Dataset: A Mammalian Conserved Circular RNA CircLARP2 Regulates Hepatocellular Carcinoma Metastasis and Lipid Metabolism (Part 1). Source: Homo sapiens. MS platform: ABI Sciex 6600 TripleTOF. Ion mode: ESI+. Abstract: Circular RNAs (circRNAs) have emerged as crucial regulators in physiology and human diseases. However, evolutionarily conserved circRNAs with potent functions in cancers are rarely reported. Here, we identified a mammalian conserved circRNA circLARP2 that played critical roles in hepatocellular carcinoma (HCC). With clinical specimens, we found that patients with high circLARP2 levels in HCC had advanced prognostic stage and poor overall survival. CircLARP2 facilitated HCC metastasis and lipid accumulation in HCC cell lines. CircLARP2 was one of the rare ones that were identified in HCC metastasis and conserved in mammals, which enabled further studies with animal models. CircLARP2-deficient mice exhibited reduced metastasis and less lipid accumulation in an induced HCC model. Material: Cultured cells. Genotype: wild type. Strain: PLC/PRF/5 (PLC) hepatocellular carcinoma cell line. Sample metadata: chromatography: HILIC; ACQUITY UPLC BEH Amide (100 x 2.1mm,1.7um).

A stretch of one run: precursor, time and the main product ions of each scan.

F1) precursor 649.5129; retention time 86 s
m/z  интенсивность
649.5070  100
220.0347  25

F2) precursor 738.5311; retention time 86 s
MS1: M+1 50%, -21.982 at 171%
m/z  интенсивность
738.5223  100
597.4825  30
335.1177  15
361.2743  15
679.4617  15
679.5166  15

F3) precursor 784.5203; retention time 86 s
m/z  интенсивность
184.0723  100
86.0948  7
725.4895  7
725.4327  4
725.4668  4
738.5300  4

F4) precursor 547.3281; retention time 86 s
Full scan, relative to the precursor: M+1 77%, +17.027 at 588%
m/z  интенсивность
89.0628  100
133.0778  50

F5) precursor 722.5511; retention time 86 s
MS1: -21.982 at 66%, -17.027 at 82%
m/z  интенсивность
184.0742  100
359.2578  100
364.2639  50

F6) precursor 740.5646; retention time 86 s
m/z  интенсивность
599.5004  100
599.5245  61
599.4729  37
313.2828  28
681.4924  28
184.0627  9
363.2829  9
377.2865  9
535.4941  9
681.4411  9
681.5145  9

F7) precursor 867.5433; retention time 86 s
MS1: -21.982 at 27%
m/z  интенсивность
782.5566  100
867.5370  90
782.6077  59
782.5252  44
740.5974  15
809.5317  15

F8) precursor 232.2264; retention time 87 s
m/z  интенсивность
161.0836  100
133.0924  13
160.0775  10
146.0598  7
70.0647  3
88.0749  3

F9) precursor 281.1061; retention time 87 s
m/z  интенсивность
123.0798  100
116.0539  60
81.0431  40
88.0209  40
123.0939  40
281.1045  40
73.0457  20
122.0593  20
148.0210  20
149.0211  20
150.0315  20
165.0655  20
232.1579  20
238.0810  20

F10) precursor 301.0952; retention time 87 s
m/z  интенсивность
45.0314  100
89.0588  67
90.0668  67
136.0625  67
137.0675  67
69.0673  33
77.0221  33
96.0826  33
133.0859  33
136.0527  33
136.0724  33
137.0544  33
253.2635  33
255.1163  33

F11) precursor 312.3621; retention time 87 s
m/z  интенсивность
312.3608  100
43.0554  7
60.0765  7
69.0708  7

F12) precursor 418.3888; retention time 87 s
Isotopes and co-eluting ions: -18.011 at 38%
m/z  интенсивность
418.3847  100
256.2645  60
109.0993  40
256.2488  40
400.3685  40
109.1067  20
356.3367  20
356.3659  20
382.3667  20

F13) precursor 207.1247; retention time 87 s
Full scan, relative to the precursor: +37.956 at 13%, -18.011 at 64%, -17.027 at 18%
m/z  интенсивность
124.0890  100
107.0585  44
66.0312  35
45.0343  26
83.0580  26
165.1196  26
148.0928  18
42.0298  9
43.0204  9
45.0380  9
57.0666  9
83.0708  9
84.0470  9
89.0575  9

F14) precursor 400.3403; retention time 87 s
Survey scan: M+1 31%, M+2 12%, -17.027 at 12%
m/z  интенсивность
85.0303  100
60.0819  40
257.2395  20
338.3410  20
400.3376  20

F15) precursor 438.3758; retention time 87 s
m/z  интенсивность
89.0575  100
45.0305  50
89.0641  50
133.0876  50
195.1116  50
239.1316  50
239.1599  50

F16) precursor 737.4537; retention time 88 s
m/z  интенсивность
719.4765  100
737.4459  100
560.4363  50
682.5385  50
719.3860  50
719.4388  50

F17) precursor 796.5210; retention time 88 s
m/z  интенсивность
796.5304  100
184.0780  41
737.4612  22
655.5411  13
162.9581  9
655.5627  9
737.4994  9
185.0707  4
655.6347  4
737.4040  4
737.5337  4
779.4465  4

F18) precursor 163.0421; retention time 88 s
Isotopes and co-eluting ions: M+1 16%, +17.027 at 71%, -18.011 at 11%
m/z  интенсивность
130.0637  100
117.0612  67
117.0719  67
45.0324  33
77.0356  33
91.0551  33
107.0512  33
132.0779  33
135.0482  33
163.0460  33

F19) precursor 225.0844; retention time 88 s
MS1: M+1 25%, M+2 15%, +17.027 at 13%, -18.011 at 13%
m/z  интенсивность
43.0167  100
45.0314  100
57.0305  100
57.0358  100
109.0920  100
209.0345  100

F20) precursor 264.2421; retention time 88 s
m/z  интенсивность
43.0527  100
57.0676  100
82.0608  100
88.0762  100
105.0715  100
200.2106  100
202.1958  100
247.1311  100
264.2417  100

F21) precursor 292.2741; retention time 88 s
m/z  интенсивность
160.1077  100
70.0623  33
88.0696  33
88.0789  33
106.0706  33
196.0942  33
244.2479  33

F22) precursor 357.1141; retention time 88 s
m/z  интенсивность
263.0233  100
357.1090  44
87.0532  29
154.9876  29
243.0875  29
243.0941  29
273.0884  29
115.0388  15
135.1102  15
154.9981  15
182.0664  15
211.0323  15
213.0519  15
238.0767  15

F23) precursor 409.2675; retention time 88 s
m/z  интенсивность
113.0057  100
169.0229  67
97.0977  33
169.0338  33

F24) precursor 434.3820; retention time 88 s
m/z  интенсивность
434.3867  100
89.0628  41
91.0604  21
134.0897  21
328.3253  21
372.3488  21
45.0333  10
46.0346  10
90.0602  10
133.0811  10
135.0923  10
360.3214  10
372.3298  10
409.1778  10

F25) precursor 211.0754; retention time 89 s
m/z  интенсивность
70.0682  100
165.0673  100
98.0638  67
68.0504  33
81.0696  33
86.0570  33
98.0541  33
114.0582  33
129.0688  33
152.0677  33

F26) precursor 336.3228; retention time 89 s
m/z  интенсивность
95.0811  100
151.0971  100
161.0408  100
248.0819  100
272.2461  100
334.3028  100

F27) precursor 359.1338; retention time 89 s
m/z  интенсивность
117.0506  100
88.0195  67
116.0509  67
243.1007  67
341.3642  67
81.0671  33
88.0261  33
95.0825  33
99.0501  33
106.0808  33
242.1070  33
243.0810  33
285.0860  33

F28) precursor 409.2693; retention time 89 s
m/z  интенсивность
112.9982  100
83.0887  20
169.0229  20
359.3564  20

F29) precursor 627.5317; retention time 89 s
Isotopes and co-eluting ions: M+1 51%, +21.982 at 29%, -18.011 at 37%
m/z  интенсивность
627.5317  100
341.2993  50
119.0844  25
133.1005  25
203.1641  25
269.2287  25
339.2748  25
339.2929  25
395.3206  25

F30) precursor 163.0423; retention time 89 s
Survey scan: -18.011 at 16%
m/z  интенсивность
45.0390  100
130.0701  67
41.0400  33
55.0549  33
77.0344  33
80.0468  33
84.0457  33
108.0451  33
117.0582  33
118.0363  33
134.0636  33

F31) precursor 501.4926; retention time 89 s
m/z  интенсивность
256.2600  100

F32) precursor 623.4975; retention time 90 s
m/z  интенсивность
623.4934  100
73.0601  33

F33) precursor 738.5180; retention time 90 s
m/z  интенсивность
738.5108  100
184.0646  40
679.4506  27
133.0859  13
160.0401  13
184.0818  13
335.0920  13
361.2849  13
597.4756  13
679.4726  13
703.5276  13
720.4265  13

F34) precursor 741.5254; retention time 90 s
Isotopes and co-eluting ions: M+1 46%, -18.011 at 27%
m/z  интенсивность
741.5231  100
682.4391  52
682.4208  34
682.4648  34
600.4711  17
600.4917  17
682.4832  17

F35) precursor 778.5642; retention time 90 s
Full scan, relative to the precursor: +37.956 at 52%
m/z  интенсивность
184.0761  100
637.5261  100
184.0627  25
385.2711  25
387.2927  25
637.5757  25
741.5231  25

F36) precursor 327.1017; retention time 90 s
m/z  интенсивность
89.0575  100
45.0324  31
98.9830  10
133.0891  7
77.0443  5
87.0427  5
215.0234  5
215.0316  5

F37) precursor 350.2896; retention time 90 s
m/z  интенсивность
350.2880  100
244.2237  60
45.0333  40
89.0561  40
133.0940  20
151.0971  20
244.2105  20
244.2391  20
288.2455  20
288.2622  20

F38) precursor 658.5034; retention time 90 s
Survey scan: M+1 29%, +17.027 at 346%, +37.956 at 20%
m/z  интенсивность
459.2461  100
459.2611  50
658.4982  50

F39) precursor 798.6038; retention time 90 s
m/z  интенсивность
739.4620  100
184.0703  54
739.4314  54
739.5193  36
762.5593  36
762.6059  36
739.4047  18
755.5132  18
762.5748  18

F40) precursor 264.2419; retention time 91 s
m/z  интенсивность
103.0904  100
200.2007  100
202.2079  100
70.0671  67
72.0857  67
88.0736  67
89.0774  67
207.0341  67
247.1423  67
56.0479  33
71.0645  33
99.0390  33
102.0557  33
102.0855  33

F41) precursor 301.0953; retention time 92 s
m/z  интенсивность
136.0659  100
137.0610  43
89.0642  13
45.0362  10
63.0064  7
70.0635  7
77.0197  7
90.0602  7
134.0946  7
138.0697  7
253.2838  7
283.2811  7
56.0468  3
61.0092  3

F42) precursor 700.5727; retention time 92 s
m/z  интенсивность
311.2568  100
520.5317  100
682.5389  100
264.2761  67
330.3223  67
337.2720  67
390.2772  67
502.4838  67
520.4772  67
520.4964  67
682.5829  67
311.2692  33
312.3238  33
330.3657  33

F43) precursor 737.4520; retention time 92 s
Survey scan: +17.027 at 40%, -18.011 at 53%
m/z  интенсивность
737.4617  100
160.0367  40
578.5175  40
719.4128  40
719.4317  40
719.4619  40
184.0743  20
185.0766  20
335.0948  20
560.3901  20
596.4735  20
719.4769  20

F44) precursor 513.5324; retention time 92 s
m/z  интенсивность
256.2602  100
284.2943  38
89.0629  12
89.0549  6
133.0795  6
133.0893  6
228.2266  6
312.3163  6
327.1960  6

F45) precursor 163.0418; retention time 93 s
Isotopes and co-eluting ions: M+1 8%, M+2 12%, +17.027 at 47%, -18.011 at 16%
m/z  интенсивность
80.0431  100
84.0406  100
117.0598  100
135.0548  100
41.0400  50
45.0324  50
56.0479  50
57.0698  50
84.0522  50
105.0630  50
106.0563  50
108.0496  50
130.0670  50
132.0748  50

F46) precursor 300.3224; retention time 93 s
m/z  интенсивность
136.0610  100
89.0589  18
45.0315  11
137.0627  9
63.0053  4
97.0258  4
119.0354  3
138.0582  3

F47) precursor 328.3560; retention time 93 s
m/z  интенсивность
45.0352  100
89.0575  100
136.0643  100
87.0441  50
90.0629  50
119.0293  50
133.0844  50
136.0692  50
154.0654  50
209.0752  50
234.0374  50
310.2982  50

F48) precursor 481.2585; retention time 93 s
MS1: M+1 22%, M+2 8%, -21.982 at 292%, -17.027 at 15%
m/z  интенсивность
89.0602  100
406.3462  100

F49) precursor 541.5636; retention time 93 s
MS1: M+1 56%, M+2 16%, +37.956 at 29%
m/z  интенсивность
256.2602  100
312.3114  70
284.2943  56
89.0562  28
133.0795  14
228.2287  14
256.2917  14
327.2036  14
328.2034  14
340.3371  14
399.0203  14
508.0906  14

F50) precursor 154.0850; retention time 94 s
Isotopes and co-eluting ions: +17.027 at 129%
m/z  интенсивность
136.0840  100

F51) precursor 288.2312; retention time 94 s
m/z  интенсивность
270.2468  100
43.0509  25
70.0600  25
86.0558  25
88.0697  25
102.0884  25
106.0852  25
270.1013  25
270.2607  25
270.2699  25

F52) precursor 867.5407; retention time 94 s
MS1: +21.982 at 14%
m/z  интенсивность
782.5851  100
867.5381  79
782.6088  26
782.4987  9
809.5247  9
809.6167  9
809.6526  9

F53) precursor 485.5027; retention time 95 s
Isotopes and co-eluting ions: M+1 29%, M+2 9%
m/z  интенсивность
256.2693  100
485.5036  17
228.2225  13
284.2991  13
133.1007  4
284.2825  4

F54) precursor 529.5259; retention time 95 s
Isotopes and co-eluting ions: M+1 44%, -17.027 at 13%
m/z  интенсивность
529.5281  100
256.2648  23
122.0640  18
122.0749  18
300.2957  18
284.2778  9
408.2805  9
272.2603  5
300.2689  5
408.2919  5

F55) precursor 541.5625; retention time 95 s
m/z  интенсивность
256.2603  100
312.3314  93
284.3039  82
133.0796  15
327.2165  15
89.0549  7
133.0845  7
197.1861  7
221.1432  7
228.2246  7
282.0409  7
298.0935  7
312.3587  7
327.1910  7

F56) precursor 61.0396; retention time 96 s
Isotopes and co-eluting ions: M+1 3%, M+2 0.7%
m/z  интенсивность
44.0151  100
43.0315  3

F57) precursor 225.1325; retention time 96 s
m/z  интенсивность
105.0298  100
105.0701  100
55.0560  50
89.0549  50

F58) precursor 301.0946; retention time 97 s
m/z  интенсивность
136.0610  100
137.0627  39
63.0087  6
45.0324  4
75.0263  4
78.0255  4
89.0602  4
90.0642  4
253.2793  4
283.2787  4

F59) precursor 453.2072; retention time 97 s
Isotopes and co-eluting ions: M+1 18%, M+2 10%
m/z  интенсивность
453.2075  100
89.0602  6
239.1426  6
133.0795  3
137.0594  3
169.0193  3
210.1800  3
227.2088  3
239.1513  3
379.1369  3
436.3543  3

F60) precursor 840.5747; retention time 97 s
m/z  интенсивность
840.5662  100
782.5730  63
755.5370  26
781.4923  26
781.5355  26
184.0743  18
782.5062  18
782.5415  18
755.5679  9
755.5989  9
780.5184  9
780.5498  9
780.5851  9
781.4334  9

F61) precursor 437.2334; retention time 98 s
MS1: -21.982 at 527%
m/z  интенсивность
83.0849  100
112.9953  100
169.0211  100
46.0642  50
95.0812  50

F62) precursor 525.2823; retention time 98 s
m/z  интенсивность
525.2842  100
256.2737  47
184.0629  16

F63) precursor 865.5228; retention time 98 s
m/z  интенсивность
780.5577  100
780.5106  75
184.0705  25
721.4836  25

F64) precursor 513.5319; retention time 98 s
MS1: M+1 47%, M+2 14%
m/z  интенсивность
256.2625  100
284.2990  82
513.5246  59
133.0812  9
228.2330  9
312.3114  9
312.3312  9
79.0454  4
89.0562  4
89.0655  4
327.1935  4
327.2138  4
328.1957  4
328.2110  4

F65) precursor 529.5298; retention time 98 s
m/z  интенсивность
256.2625  100
122.0749  40
284.2872  40
300.2907  40
228.2351  20
284.2990  20
408.2747  20

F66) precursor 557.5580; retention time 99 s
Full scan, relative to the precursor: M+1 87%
m/z  интенсивность
89.0562  100
122.0733  100
133.0779  100
177.1065  100
221.1306  100
256.2759  100
284.2824  100
284.2966  100
371.2408  100
372.2189  100
416.2664  100
529.5344  100

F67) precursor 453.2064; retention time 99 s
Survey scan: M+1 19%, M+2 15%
m/z  интенсивность
421.2121  100
89.0575  33
133.0779  33
133.0892  33
330.3374  33

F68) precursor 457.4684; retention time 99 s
m/z  интенсивность
256.2646  100
228.2350  59
284.2917  22
200.1887  11
228.7639  11

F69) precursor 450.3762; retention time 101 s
m/z  интенсивность
344.3279  100
344.2992  50
388.3252  50

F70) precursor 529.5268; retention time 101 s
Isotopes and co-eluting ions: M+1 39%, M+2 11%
m/z  интенсивность
529.5278  100
256.2556  42
122.0733  23
408.2973  15
527.8767  15
102.0145  8
300.2809  8
408.2802  8
511.4980  8

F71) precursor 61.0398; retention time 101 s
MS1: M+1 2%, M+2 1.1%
m/z  интенсивность
44.0141  100
43.0315  4

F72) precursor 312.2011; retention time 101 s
m/z  интенсивность
57.0645  100
60.0776  100
62.0563  100
87.0427  100
97.0963  100
136.0593  100
175.0981  100

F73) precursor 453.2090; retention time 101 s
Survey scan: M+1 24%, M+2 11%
m/z  интенсивность
453.2074  100
89.0588  9
210.1820  9

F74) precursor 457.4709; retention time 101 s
m/z  интенсивность
228.2350  100
256.2624  89
457.4684  25
200.1987  8
284.2800  8
399.0454  8

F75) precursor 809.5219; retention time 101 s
m/z  интенсивность
184.0743  100
750.5355  51
809.5162  38
626.5221  26
185.0708  13
621.4429  13
650.3994  13
651.4175  13
749.4849  13
750.5624  13
782.5886  13
807.0272  13

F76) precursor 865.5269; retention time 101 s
m/z  интенсивность
865.5314  100
780.5496  60
725.5845  40
780.5693  40
780.6007  40
809.5482  40
809.5761  40
809.6161  40
184.0667  20
184.0800  20
725.5429  20

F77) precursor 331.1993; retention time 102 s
m/z  интенсивность
86.0935  100
98.9802  100
87.0257  67
95.0934  67
106.0866  67
157.1310  67
157.1433  67
44.0486  33
86.1066  33
88.0209  33
88.0802  33
90.0482  33
143.1113  33
171.1193  33

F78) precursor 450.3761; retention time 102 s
m/z  интенсивность
450.3727  100
300.2953  33
344.3043  22
89.0548  11
122.1043  11
202.1039  11
388.3388  11

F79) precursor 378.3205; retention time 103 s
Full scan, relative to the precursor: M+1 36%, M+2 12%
m/z  интенсивность
378.3163  100
272.2553  66
316.2822  58
45.0333  11
146.1158  11
199.1105  11
228.2243  11
280.2922  11
70.0635  6
74.0556  6
86.0935  6
97.0589  6
116.0448  6
117.0597  6

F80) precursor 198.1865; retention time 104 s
m/z  интенсивность
45.0400  100
43.0527  50
91.0525  50
95.0469  50
154.0723  50

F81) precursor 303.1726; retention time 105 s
m/z  интенсивность
214.0932  100
67.0537  67
95.0839  67
112.0339  67
200.1411  67
200.1630  67
214.1118  67
285.3045  67
57.0666  33
69.0708  33
81.0684  33
83.0888  33
85.0109  33
87.0257  33

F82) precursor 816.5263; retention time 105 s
m/z  интенсивность
184.0762  100
757.4851  13
86.0988  9
185.0785  9
186.0778  9
675.5267  9
758.5878  9
550.3034  4
633.4458  4
757.5432  4
814.0126  4

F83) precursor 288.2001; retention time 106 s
m/z  интенсивность
109.1023  100
217.1449  67
226.2544  67
270.2373  67
57.0719  33
58.0645  33
81.0671  33
85.0653  33
85.0977  33
88.0789  33
95.0880  33
123.0767  33
156.0847  33
184.2077  33

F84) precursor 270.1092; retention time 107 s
m/z  интенсивность
134.0669  100
152.0625  100
158.1490  100
57.0687  67
71.0835  67
138.0663  67
158.1649  67
244.2590  67
41.0355  33
43.0527  33
46.0299  33
86.0974  33
107.0469  33
109.1023  33

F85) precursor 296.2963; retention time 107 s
m/z  интенсивность
136.0544  100
59.0441  50
149.0195  50

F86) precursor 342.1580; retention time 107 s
m/z  интенсивность
87.0401  100
95.0852  100
296.2934  100

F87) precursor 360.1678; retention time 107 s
m/z  интенсивность
243.0832  100
116.0524  75
91.0497  25
117.0522  25
199.1007  25
244.0811  25
268.2981  25

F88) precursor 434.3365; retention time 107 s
m/z  интенсивность
89.0628  100
184.0685  100
434.3400  100
45.0352  50
72.0810  50
89.0522  50
90.0695  50

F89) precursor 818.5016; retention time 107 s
m/z  интенсивность
184.0762  100
677.5294  8
806.5642  8
186.0739  5
677.5550  5
760.5588  5
760.5936  5
806.5881  5

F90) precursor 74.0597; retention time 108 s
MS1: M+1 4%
m/z  интенсивность
42.0371  100
45.0381  100
56.0510  100
57.0347  100
41.0283  50
42.0134  50
43.0204  50
44.0524  50
58.0303  50
59.0387  50

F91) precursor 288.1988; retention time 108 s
m/z  интенсивность
70.0670  100
88.0789  100
95.0811  100
116.0676  100
197.0498  100
226.2544  100
228.1989  100
270.2373  100
271.0811  100
